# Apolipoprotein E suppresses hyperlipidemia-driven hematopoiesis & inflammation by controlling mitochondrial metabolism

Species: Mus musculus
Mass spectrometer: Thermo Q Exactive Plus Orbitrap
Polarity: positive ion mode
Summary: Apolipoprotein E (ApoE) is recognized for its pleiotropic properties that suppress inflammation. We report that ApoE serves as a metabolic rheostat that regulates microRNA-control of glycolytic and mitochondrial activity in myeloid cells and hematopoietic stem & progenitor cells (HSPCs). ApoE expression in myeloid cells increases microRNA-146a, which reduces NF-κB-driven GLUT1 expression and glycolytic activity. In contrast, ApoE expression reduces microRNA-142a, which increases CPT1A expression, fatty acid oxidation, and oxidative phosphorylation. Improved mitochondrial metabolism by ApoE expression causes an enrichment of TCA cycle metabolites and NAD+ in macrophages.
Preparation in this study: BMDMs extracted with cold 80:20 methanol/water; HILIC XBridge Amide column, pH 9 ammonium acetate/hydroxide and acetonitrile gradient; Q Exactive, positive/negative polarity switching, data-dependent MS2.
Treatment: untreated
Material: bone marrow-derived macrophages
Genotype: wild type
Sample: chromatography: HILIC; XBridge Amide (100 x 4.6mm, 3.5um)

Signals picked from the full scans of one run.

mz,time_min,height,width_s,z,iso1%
138.9383,5.61,1.5e5,51,-,-
526.2930,5.61,1.4e5,9,-,-
237.1095,5.61,1.3e5,100,-,-
331.1727,5.61,9.3e4,51,-,-
223.0939,5.61,9.0e4,32,-,-
540.2486,5.61,7.5e4,10,-,-
285.1314,5.61,7.2e4,65,-,-
205.0237,5.61,6.9e4,34,-,-
373.1831,5.61,6.4e4,37,-,-
234.9171,5.61,6.1e4,46,-,-
268.1310,5.61,5.8e4,41,-,-
202.9942,5.61,5.4e4,58,-,-
265.0810,5.61,5.4e4,47,-,-
185.0214,5.61,5.4e4,49,-,-
167.0789,5.61,5.3e4,27,-,-
196.9525,5.61,5.3e4,29,-,-
524.2748,5.61,5.0e4,7,-,-
200.9967,5.64,3.8e5,70,-,-
202.1900,5.64,1.7e5,17,-,-
480.3083,5.64,1.1e5,10,-,-
203.1783,5.64,9.4e4,12,-,-
186.9954,5.64,9.4e4,44,-,-
216.1594,5.64,8.7e4,99,-,-
202.1440,5.64,8.6e4,31,-,-
211.1189,5.64,6.7e4,20,-,-
259.1652,5.64,6.7e4,14,-,-
200.0045,5.64,6.5e4,63,-,-
281.0549,5.64,4.9e4,47,-,-
104.9923,5.69,5.3e5,56,-,-
106.0457,5.69,1.3e5,65,-,-
202.1879,5.69,1.3e5,17,-,-
150.1277,5.69,1.0e5,80,-,-
202.1928,5.69,7.2e4,15,-,-
278.9558,5.69,6.5e4,14,-,-
122.9644,5.69,6.2e4,58,-,-
301.1623,5.69,5.1e4,25,-,-
207.0031,5.69,5.0e4,26,-,-
315.1413,5.69,4.9e4,48,-,-
167.0928,5.72,1.5e6,21,1,7
199.0012,5.72,9.5e5,70,-,-
160.1332,5.72,2.9e5,14,-,-
222.0050,5.72,2.2e5,49,-,-
218.9432,5.72,1.6e5,53,-,-
265.1646,5.72,1.2e5,31,-,-
114.8927,5.72,1.0e5,56,-,-
669.7952,5.75,1.1e5,15,-,-
681.4275,5.75,1.1e5,12,-,-
664.4213,5.75,7.0e4,12,-,-
641.5169,5.78,1.8e5,10,3,61
631.7319,5.78,1.3e5,7,-,-
741.4641,5.78,1.3e5,9,-,-
691.9350,5.78,1.2e5,7,-,-
697.5639,5.78,1.1e5,7,-,-
703.0658,5.78,1.1e5,7,-,-
714.0713,5.78,1.1e5,10,-,-
697.4352,5.78,1.0e5,10,2,89
675.4248,5.78,1.0e5,9,-,-
752.4703,5.78,9.2e4,10,-,-
719.4521,5.78,8.4e4,14,3,126
724.9531,5.78,8.3e4,7,-,-
763.4759,5.78,7.1e4,9,-,-
692.1862,5.78,7.0e4,10,-,-
641.6276,5.81,2.7e5,9,-,-
661.1942,5.81,2.6e5,9,-,-
651.4112,5.81,2.6e5,10,-,-
700.4406,5.81,2.5e5,9,-,-
666.0868,5.81,2.4e5,9,-,-
661.0830,5.81,2.4e5,10,3,74
646.4077,5.81,2.4e5,15,-,-
685.5424,5.81,2.3e5,9,3,72
656.3023,5.81,2.3e5,10,-,-
690.4330,5.81,2.2e5,12,3,112
670.7554,5.81,1.8e5,9,3,118
709.9998,5.81,1.6e5,10,-,-
651.1880,5.81,1.6e5,9,3,137
671.3113,5.81,1.6e5,9,-,-
646.5200,5.81,1.6e5,10,-,-
641.7387,5.81,1.4e5,9,-,-
719.5741,5.81,1.4e5,7,-,-
631.8438,5.81,1.3e5,7,-,-
708.4427,5.81,1.3e5,9,-,-
656.0793,5.81,1.3e5,9,3,179
646.2964,5.81,1.2e5,14,3,144
632.2007,5.81,1.1e5,9,-,-
636.6234,5.81,1.1e5,9,3,109
747.2183,5.81,9.9e4,9,-,-
708.5682,5.81,9.9e4,10,-,-
651.7449,5.81,8.7e4,7,-,-
658.9163,5.81,8.7e4,9,-,-
747.0922,5.81,8.5e4,7,-,-
627.5964,5.81,8.4e4,7,-,-
703.1878,5.81,8.3e4,10,-,-
725.2025,5.81,7.6e4,9,-,-
714.1963,5.81,6.4e4,9,-,-
763.5977,5.81,6.1e4,9,-,-
658.5159,5.84,4.1e5,9,-,-
662.9185,5.84,4.1e5,7,-,-
676.1245,5.84,3.8e5,9,-,-
700.3285,5.84,3.6e5,7,-,-
665.9752,5.84,3.3e5,9,-,-
